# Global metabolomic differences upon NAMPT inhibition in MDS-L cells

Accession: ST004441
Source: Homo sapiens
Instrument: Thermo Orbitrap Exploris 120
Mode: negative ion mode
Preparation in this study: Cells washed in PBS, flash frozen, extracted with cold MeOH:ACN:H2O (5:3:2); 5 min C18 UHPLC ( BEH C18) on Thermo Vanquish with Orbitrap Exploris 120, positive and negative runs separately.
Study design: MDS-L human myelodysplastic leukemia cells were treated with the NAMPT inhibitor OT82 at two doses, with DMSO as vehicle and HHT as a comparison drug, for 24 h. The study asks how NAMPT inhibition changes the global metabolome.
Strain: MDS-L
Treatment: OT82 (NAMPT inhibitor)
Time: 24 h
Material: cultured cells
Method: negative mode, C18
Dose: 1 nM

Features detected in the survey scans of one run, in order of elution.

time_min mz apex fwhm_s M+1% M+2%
2.23 317.132 2.1e5 2 - -
2.23 419.283 2.0e5 2 - -
2.23 299.223 1.7e5 2 - -
2.23 411.234 1.4e5 12 - -
2.23 145.051 1.3e5 2 - -
2.23 601.450 1.0e5 2 - -
2.23 155.866 9.6e4 2 - -
2.23 81.035 9.4e4 2 - -
2.23 332.174 7.6e4 3 - -
2.23 498.263 7.2e4 3 - -
2.23 717.527 7.0e4 6 - -
2.23 421.182 6.0e4 1 - -
2.23 571.262 2.1e5 1 - -
2.23 914.583 7.5e4 2 - -
2.23 185.118 7.5e4 10 - -
2.23 580.361 6.9e4 2 - -
2.23 148.907 5.7e4 2 - -
2.23 277.052 5.3e4 5 - -
2.23 71.014 4.3e4 2 - -
2.24 349.055 2.6e5 2 - -
2.24 841.502 1.7e5 2 61 -
2.24 397.093 9.3e4 2 - -
2.24 615.503 7.3e4 2 - -
2.24 134.035 6.9e4 11 - -
2.24 253.217 6.5e4 8 - -
2.24 287.994 6.2e4 2 - -
2.24 203.056 6.1e4 2 - -
2.24 446.242 3.5e5 14 - -
2.24 471.264 3.3e5 13 - -
2.24 339.254 3.0e5 3 38 -
2.24 565.376 2.1e5 2 - -
2.24 868.521 1.8e5 3 - -
2.24 513.434 1.6e5 2 - -
2.24 464.315 1.0e5 7 - -
2.24 794.547 9.1e4 4 81 -
2.24 581.371 8.9e4 2 - -
2.24 441.253 7.0e4 2 - -
2.24 590.268 6.3e4 17 - -
2.24 766.539 6.1e4 2 - -
2.24 398.258 5.8e4 2 - -
2.24 742.539 5.5e4 2 - -
2.24 611.037 3.1e5 1 - -
2.24 750.544 1.1e5 2 - -
2.24 791.487 1.1e5 2 - -
2.24 481.115 9.2e4 2 - -
2.24 229.108 8.9e4 10 - -
2.24 501.110 8.1e4 10 - -
2.24 489.344 8.0e4 2 - -
2.24 762.529 7.5e4 2 - -
2.24 811.532 7.1e4 2 - -
2.24 545.264 5.8e4 4 - -
2.24 146.962 5.1e4 3 - -
2.24 297.280 4.7e4 4 - -
2.25 146.966 2.1e5 5 - -
2.25 472.257 1.3e5 3 - -
2.25 586.993 1.1e5 1 - -
2.25 289.129 7.7e4 3 - -
2.25 413.231 7.0e4 2 - -
2.25 219.088 4.5e4 1 - -
2.25 169.051 4.5e4 1 - -
2.25 477.344 4.1e5 2 36 -
2.25 253.142 2.5e5 2 - -
2.25 397.254 1.9e5 12 - -
2.25 711.479 1.7e5 4 - -
2.25 579.412 1.2e5 2 - -
2.25 381.260 9.3e4 2 - -
2.25 447.236 8.7e4 6 - -
2.25 403.138 8.4e4 9 - -
2.25 369.259 7.8e4 2 - -
2.25 341.233 7.5e4 2 - -
2.25 131.035 7.3e4 10 - -
2.26 463.166 1.6e5 1 - -
2.26 698.471 1.5e5 6 63 -
2.26 427.182 1.4e5 15 - -
2.26 724.487 1.3e5 4 72 -
2.26 712.485 1.3e5 5 - -
2.26 241.217 1.2e5 17 - -
2.26 561.438 9.4e4 4 - -
2.26 839.563 9.4e4 3 - -
2.26 367.269 9.1e4 18 - -
2.26 343.177 8.9e4 15 - -
2.26 433.335 7.6e4 2 - -
2.26 393.374 7.0e4 9 - -
2.26 299.149 7.0e4 6 - -
2.26 510.263 6.5e4 3 - -
2.26 368.193 6.4e4 8 - -
2.26 122.024 6.4e4 4 - -
2.26 388.155 1.4e5 2 - -
2.26 149.945 8.7e4 6 - -
2.26 163.040 7.7e4 15 - -
2.26 495.318 5.7e4 1 - -
2.26 419.169 4.4e4 2 - -
2.27 342.173 2.2e5 10 - -
2.27 344.175 2.0e5 6 - -
2.27 379.244 1.4e5 5 - -
2.27 412.172 8.4e4 4 - -
2.27 472.267 6.4e4 8 - -
2.27 363.185 6.2e4 2 - -
2.27 473.385 3.0e5 23 - -
2.27 441.263 2.2e5 27 - -
2.27 383.280 1.5e5 2 - -
2.27 397.226 1.4e5 12 - -
2.27 817.502 1.3e5 3 56 -
2.27 417.172 1.1e5 6 - -
2.27 239.165 1.0e5 2 - -
2.27 712.987 8.7e4 3 - -
2.27 567.356 8.0e4 2 - -
2.27 140.986 6.8e4 6 - -
2.27 117.056 6.3e4 29 - -
2.27 135.043 3.8e4 4 - -
2.28 886.553 1.9e5 7 - -
2.28 201.906 1.4e5 6 - -
2.28 174.887 1.0e5 12 - -
2.28 345.168 1.0e5 10 - -
2.28 583.187 6.5e4 2 - -
2.28 155.071 5.4e4 21 - -
2.28 103.957 5.4e4 2 - -
2.28 327.254 3.5e5 2 - -
2.28 295.228 2.2e5 2 - -
2.28 267.144 9.1e4 17 - -
2.28 143.108 7.2e4 5 - -
2.28 196.028 6.3e4 3 - -
2.28 283.228 6.2e4 4 - -
2.28 156.997 6.0e4 3 - -
2.28 96.970 2.9e5 8 - -
2.28 125.899 2.5e5 28 - -
2.28 135.945 6.5e4 15 - -
2.28 393.313 4.0e4 2 - -
2.28 581.318 3.7e4 3 - -
2.29 329.288 2.6e5 14 - -
2.29 594.377 1.3e5 8 - -
2.29 273.134 1.1e5 4 - -
2.29 677.449 1.0e5 10 - -
2.29 344.170 9.3e4 3 - -
2.29 653.358 7.7e4 3 - -
2.29 746.513 7.6e4 3 - -
2.29 481.302 6.7e4 4 - -
2.29 331.140 5.8e4 16 - -
2.29 217.108 5.6e4 9 - -
2.29 113.061 5.5e4 3 - -
2.29 160.868 5.3e4 1 - -
2.29 248.973 4.6e4 3 - -
2.29 257.067 4.0e4 2 - -
2.29 421.156 3.5e4 2 - -
2.29 698.972 1.8e5 1 57 -
2.29 401.141 1.7e5 6 - -
2.29 843.518 1.5e5 2 47 -
2.29 535.413 1.4e5 2 - -
2.29 779.517 1.2e5 4 - -
2.29 913.581 1.2e5 6 53 -
2.29 485.271 1.1e5 11 - -
2.29 470.286 9.9e4 2 - -
2.29 685.463 8.8e4 6 - -
2.29 399.252 8.6e4 11 - -
2.29 536.406 8.5e4 3 - -
2.29 267.197 7.9e4 1 - -
2.29 307.159 7.6e4 13 - -
2.29 687.578 7.4e4 2 - -
2.29 242.176 7.4e4 5 - -
2.29 586.532 7.4e4 4 - -
2.29 725.492 7.3e4 7 - -
2.29 373.045 7.2e4 1 - -
2.29 279.164 6.5e4 3 - -
2.29 368.289 6.3e4 2 - -
2.29 448.167 6.1e4 3 - -
2.29 152.002 6.1e4 4 - -
2.29 577.432 5.9e4 2 - -
2.29 179.035 5.7e4 4 - -
2.29 438.253 5.5e4 5 - -
2.29 146.962 5.3e4 5 - -
2.29 159.942 4.9e4 2 - -
2.29 673.482 4.9e4 2 - -
2.29 315.109 3.5e4 2 - -
2.30 199.007 8.2e4 11 - -
2.30 243.087 8.0e4 14 - -
2.30 71.014 4.8e4 2 - -
2.30 115.076 4.2e4 5 - -
2.30 506.137 3.7e4 2 - -
2.30 143.035 5.3e4 6 - -
2.30 95.952 5.3e4 4 - -
2.30 517.394 4.5e4 2 - -
2.30 320.190 4.2e4 3 - -
2.31 221.155 3.3e5 1 - -
2.31 84.951 2.1e5 12 - -
2.31 271.082 8.1e4 2 - -
2.31 121.944 6.2e4 4 - -
2.31 212.979 5.9e4 9 - -
2.31 126.936 5.7e4 3 - -
2.31 69.009 5.6e4 11 - -
2.31 117.020 4.5e4 4 - -
2.31 142.981 4.3e4 2 - -
2.31 429.214 3.7e4 3 - -
2.31 125.900 3.6e5 35 - -
2.31 259.119 1.1e5 8 - -
2.31 596.334 9.7e4 2 - -
2.31 869.533 8.6e4 2 - -
2.31 204.973 7.7e4 13 - -
2.31 503.359 6.5e4 2 - -
2.31 261.098 4.8e4 4 - -
2.32 613.033 2.0e5 2 - -
2.32 527.450 1.6e5 1 26 -
2.32 107.015 9.9e4 1 - -
2.32 199.098 6.4e4 4 - -
2.32 776.555 5.8e4 9 - -
2.32 764.524 4.4e4 4 - -
2.32 180.034 1.7e5 9 - -
2.32 245.067 7.9e4 12 - -
2.32 159.030 7.2e4 8 - -
2.32 138.860 6.8e4 4 - -
2.32 424.274 6.1e4 4 - -
2.32 103.957 5.3e4 16 - -
2.32 593.427 5.2e4 4 - -
2.32 211.134 4.5e4 2 - -
2.32 427.190 4.1e4 2 - -
2.33 248.080 4.0e5 14 29 -
2.33 563.248 1.2e5 17 - -
2.33 310.178 8.6e4 11 - -
2.33 215.056 8.3e4 8 - -
2.33 293.212 5.6e4 3 - -
2.33 510.263 3.8e4 15 - -
2.33 341.270 1.4e5 1 - -
2.33 135.971 1.2e5 18 - -
2.33 393.296 1.0e5 11 - -
2.33 168.989 1.0e5 19 - -
2.33 724.989 7.6e4 2 - -
2.33 355.286 6.0e4 2 - -
2.33 221.082 4.5e4 4 - -
2.33 85.004 4.0e4 4 - -
2.33 455.276 7.4e4 2 - -
2.33 447.236 7.1e4 7 - -
2.33 381.231 6.5e4 18 - -
2.33 433.167 5.8e4 2 - -
2.33 137.024 5.3e4 6 - -
2.33 289.129 5.0e4 2 - -
2.33 158.975 3.2e4 1 - -
2.34 629.998 1.7e5 1 - -
2.34 83.050 4.7e4 2 - -
2.34 257.140 3.8e4 2 - -
2.34 329.124 3.7e4 4 - -
2.34 491.359 1.3e5 2 - -
2.34 549.290 1.2e5 10 - -
2.34 299.114 4.8e4 2 - -
2.35 515.450 2.1e5 3 43 -
2.35 527.198 5.5e4 5 - -
2.35 330.292 4.7e4 4 - -
2.35 127.897 1.7e5 18 - -
2.35 355.249 5.5e4 2 - -
2.35 115.921 3.8e4 4 - -
2.36 297.244 4.0e5 3 23 -
2.36 368.266 3.6e5 36 - -
2.36 87.009 2.8e5 61 - -
2.36 611.384 1.7e5 32 - -
2.36 585.529 1.4e5 23 - -
2.36 255.088 1.1e5 13 - -
2.36 160.868 9.8e4 2 - -
2.36 287.114 9.5e4 1 - -
2.36 227.093 8.8e4 5 - -
2.36 467.211 8.6e4 4 - -
2.36 590.339 6.7e4 6 - -
2.36 231.051 5.8e4 16 - -
2.36 299.259 5.6e4 3 - -
2.36 491.191 5.3e4 4 - -
2.36 345.155 5.0e4 7 - -
2.36 269.249 4.7e4 6 - -
2.36 269.103 4.7e4 2 - -
2.36 545.264 4.4e4 4 - -
2.36 169.087 4.2e4 7 - -
2.36 68.996 3.6e5 81 - -
2.36 166.994 2.8e5 25 - -
2.36 604.959 2.0e5 1 - -
2.36 588.342 1.7e5 21 - -
2.36 236.096 1.6e5 41 - -
2.36 340.203 1.5e5 3 - -
2.36 551.363 1.2e5 3 - -
2.36 534.354 1.2e5 26 - -
2.36 133.992 1.2e5 7 - -
2.36 241.072 1.1e5 5 - -
2.36 612.330 7.2e4 6 - -
2.36 134.035 7.0e4 5 - -
2.36 126.936 6.8e4 4 - -
2.36 441.253 6.4e4 11 - -
2.36 196.029 6.3e4 9 - -
2.36 614.562 5.6e4 8 - -
2.36 780.519 4.9e4 2 - -
2.36 687.579 4.3e4 4 - -
2.36 746.514 3.5e4 3 - -
2.37 99.926 2.3e5 9 - -
2.37 629.003 1.9e5 1 - -
2.37 166.040 1.9e5 2 - -
2.37 568.982 1.8e5 1 - -
2.37 149.010 1.3e5 1 - -
2.37 606.956 1.2e5 1 - -
2.37 149.061 8.3e4 9 - -
2.37 614.988 5.8e4 2 - -
2.37 528.256 5.6e4 3 - -
2.37 134.047 5.6e4 5 - -
2.37 663.506 5.2e4 4 - -
2.37 311.981 5.1e4 4 - -
2.37 581.318 4.7e4 2 - -
2.37 587.238 4.5e4 2 - -
2.37 75.009 4.4e4 7 - -
2.37 227.129 4.4e4 14 - -
2.37 775.550 1.3e5 10 - -
2.37 259.082 1.0e5 9 - -
2.37 285.244 8.7e4 5 - -
2.37 530.469 5.2e4 2 - -
2.37 678.451 5.2e4 4 - -
2.37 73.030 4.1e4 3 - -
2.37 431.320 4.1e4 3 - -
2.37 311.296 3.6e4 1 - -
2.37 118.933 3.9e5 8 - -
2.37 243.124 7.1e4 6 - -
2.37 653.459 6.2e4 8 - -
2.37 201.113 5.3e4 6 - -
2.37 285.207 5.2e4 8 - -
2.38 663.029 7.5e4 1 - -
2.38 373.297 6.8e4 3 - -
2.38 207.012 5.2e4 7 - -
2.38 288.778 5.1e4 8 - -
2.38 455.277 4.9e4 2 - -
2.38 289.129 3.8e4 3 - -
2.38 136.991 3.5e4 2 - -
2.38 526.203 1.9e5 21 - -
2.38 450.271 1.2e5 4 - -
2.38 156.912 8.3e4 19 - -
2.38 241.108 8.0e4 4 - -
2.38 223.170 7.4e4 2 - -
2.38 249.985 4.3e4 3 - -
2.38 479.356 4.0e4 2 - -
2.38 317.161 3.1e4 4 - -
2.39 647.990 8.4e4 1 - -
2.39 169.051 5.1e4 2 - -
2.39 115.004 4.6e4 2 - -
2.39 819.518 3.7e5 2 47 -
2.39 645.993 2.9e5 1 - -
2.39 670.038 2.6e5 1 - -
2.39 564.344 1.7e5 5 34 -
2.39 673.012 1.5e5 1 - -
2.39 495.318 6.7e4 8 - -
2.39 679.024 5.9e4 2 - -
2.39 656.022 5.3e4 1 - -
2.39 721.501 5.1e4 4 - -
2.39 308.198 4.7e4 8 - -
2.40 311.259 5.7e4 3 - -
2.40 98.025 5.5e4 16 - -
2.40 279.164 5.5e4 11 - -
2.40 122.976 5.2e4 3 - -
2.40 536.406 4.7e4 3 - -
2.40 678.553 4.7e4 2 - -
2.40 521.219 4.3e4 2 - -
2.40 239.093 4.2e4 6 - -
2.40 422.328 1.1e5 12 - -
2.40 145.027 4.8e4 5 - -
2.40 596.348 4.1e4 4 - -
2.41 83.025 1.8e5 1 - -
2.41 287.994 7.9e4 6 - -
2.41 248.973 4.9e4 6 - -
2.41 227.074 4.6e4 5 - -
2.41 128.942 3.7e4 1 - -
2.41 550.293 3.6e4 3 - -
2.41 225.113 3.3e4 2 - -
2.41 307.095 3.2e4 2 - -
2.41 194.049 1.1e5 4 - -
2.42 250.145 2.6e5 1 20 -
2.42 541.466 1.4e5 1 - -
2.42 845.534 5.2e4 4 - -
2.42 517.375 4.6e4 2 - -
2.42 503.209 3.6e4 2 - -
2.42 211.170 3.7e5 2 15 -
2.42 85.004 4.3e4 5 - -
2.42 220.968 3.3e4 2 - -
2.42 155.035 3.8e4 4 - -
2.42 115.076 2.9e4 2 - -
2.43 214.859 7.1e4 11 - -
2.43 704.569 4.5e4 3 - -
2.43 368.193 4.3e4 5 - -
2.43 793.579 3.6e4 3 - -
2.43 283.228 8.6e4 7 - -
2.43 171.066 6.7e4 11 - -
2.43 214.189 6.4e4 2 - -
2.43 417.212 4.1e4 5 - -
2.43 180.957 4.1e4 2 - -
2.43 171.030 3.9e4 4 - -
2.43 113.061 3.4e4 2 - -
2.43 545.263 3.2e4 2 - -
2.44 580.339 3.0e5 2 55 -
2.44 114.936 2.1e5 20 - -
2.44 269.249 4.8e4 2 - -
2.44 121.944 4.5e4 5 - -
2.44 544.485 4.1e4 2 - -
2.44 392.284 4.0e4 5 - -
2.44 472.267 3.9e4 2 - -
2.44 136.863 3.1e5 70 - -
2.44 607.443 2.1e5 2 34 -
2.44 156.991 8.0e4 5 - -
2.44 317.124 7.0e4 5 - -
2.44 330.292 5.6e4 15 - -
2.44 303.109 4.6e4 4 - -
2.44 84.009 4.3e4 2 - -
2.45 505.375 2.7e5 2 30 -
